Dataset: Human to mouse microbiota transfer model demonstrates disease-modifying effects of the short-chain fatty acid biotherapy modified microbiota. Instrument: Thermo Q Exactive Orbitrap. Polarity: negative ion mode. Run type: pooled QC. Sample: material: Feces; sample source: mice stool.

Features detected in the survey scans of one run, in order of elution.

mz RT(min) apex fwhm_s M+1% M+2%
199.061 14.81 7.9e5 34 - -
241.036 14.81 6.9e5 24 - -
270.110 14.81 4.8e5 21 - -
208.020 14.81 4.8e5 16 - -
213.017 14.81 2.9e5 23 - -
304.103 14.82 2.8e6 52 14 -
234.062 14.82 2.4e6 22 12 -
246.061 14.82 1.2e6 41 - -
92.047 14.82 3.7e5 15 - -
459.172 14.82 3.2e5 41 - -
408.150 14.82 3.2e5 22 - -
447.173 14.82 3.2e5 40 - -
102.056 14.84 2.7e6 18 8 -
232.046 14.84 2.1e6 16 - -
146.036 14.84 1.4e6 16 - -
202.003 14.84 1.1e6 23 - -
182.046 14.84 6.4e5 21 - -
228.051 14.84 5.3e5 44 - -
186.026 14.84 5.2e5 18 - -
153.055 14.84 4.3e5 22 - -
330.097 14.84 4.1e5 16 - -
329.110 14.84 3.7e5 13 - -
354.104 14.84 2.6e5 35 - -
265.083 14.85 7.8e5 17 - -
147.043 14.85 6.8e5 18 - -
181.014 14.85 5.8e5 21 - -
297.146 14.85 5.1e5 15 - -
319.066 14.85 4.5e5 22 - -
184.061 14.85 4.4e5 33 - -
416.119 14.85 4.2e5 29 - -
137.024 14.85 3.3e5 33 - -
267.011 14.85 2.9e5 13 - -
337.062 14.85 2.9e5 11 - -
435.113 14.85 2.8e5 26 - -
152.060 14.87 2.4e6 18 - -
315.082 14.87 2.0e6 14 14 -
348.091 14.87 9.9e5 32 18 -
335.146 14.87 9.8e5 20 - -
300.049 14.87 7.4e5 15 - -
325.035 14.87 6.4e5 13 - -
245.078 14.87 5.0e5 23 - -
185.057 14.87 3.6e5 31 - -
289.056 14.87 3.4e5 9 - -
251.056 14.87 2.8e5 25 - -
347.121 14.87 2.7e5 20 - -
356.120 14.87 2.6e5 29 - -
326.109 14.88 1.6e6 29 18 -
415.182 14.88 1.0e6 23 - -
290.070 14.88 6.7e5 17 - -
291.072 14.88 4.1e5 7 - -
280.049 14.88 3.4e5 16 - -
453.101 14.88 3.2e5 8 - -
150.023 14.90 1.8e6 16 - -
303.072 14.90 1.6e6 23 15 -
146.026 14.90 1.4e6 13 - -
146.055 14.90 1.1e6 16 - -
301.053 14.90 1.0e6 17 - -
297.083 14.90 8.2e5 28 - -
272.125 14.90 4.2e5 21 - -
331.046 14.90 3.3e5 16 - -
329.134 14.90 2.8e5 16 - -
384.095 14.90 2.8e5 31 - -
286.060 14.92 1.0e6 64 - -
146.068 14.92 9.3e5 4 - -
241.002 14.92 6.9e5 16 - -
280.104 14.92 5.9e5 22 - -
317.087 14.92 4.0e5 21 - -
204.088 14.92 3.6e5 21 - -
467.139 14.92 3.2e5 43 - -
310.057 14.92 3.2e5 10 - -
224.067 14.93 1.7e6 17 - -
146.030 14.93 8.4e5 8 - -
207.051 14.93 7.5e5 40 - -
340.125 14.93 6.2e5 38 - -
257.125 14.93 5.7e5 18 - -
240.077 14.93 4.3e5 18 - -
445.157 14.93 3.2e5 27 - -
184.002 14.93 3.1e5 23 - -
240.019 14.93 3.0e5 22 - -
240.072 14.93 2.9e5 5 - -
283.105 14.93 2.8e5 29 - -
236.023 14.93 2.7e5 22 - -
290.088 14.95 8.3e5 34 - -
391.172 14.95 3.9e5 16 - -
293.033 14.95 2.8e5 37 - -
273.061 14.96 1.5e6 70 - -
355.150 14.96 5.9e5 15 - -
306.120 14.96 5.3e5 29 - -
280.092 14.96 5.0e5 32 - -
240.026 14.96 3.7e5 15 - -
486.089 14.96 3.5e5 13 - -
302.055 14.96 3.4e5 19 - -
296.161 14.96 2.9e5 18 - -
344.111 14.96 2.8e5 16 - -
474.177 14.96 2.8e5 9 - -
131.035 14.98 2.8e6 38 - -
488.162 14.98 8.8e5 12 - -
219.051 14.98 8.2e5 33 - -
94.030 14.98 3.8e5 16 - -
389.167 14.98 3.4e5 20 - -
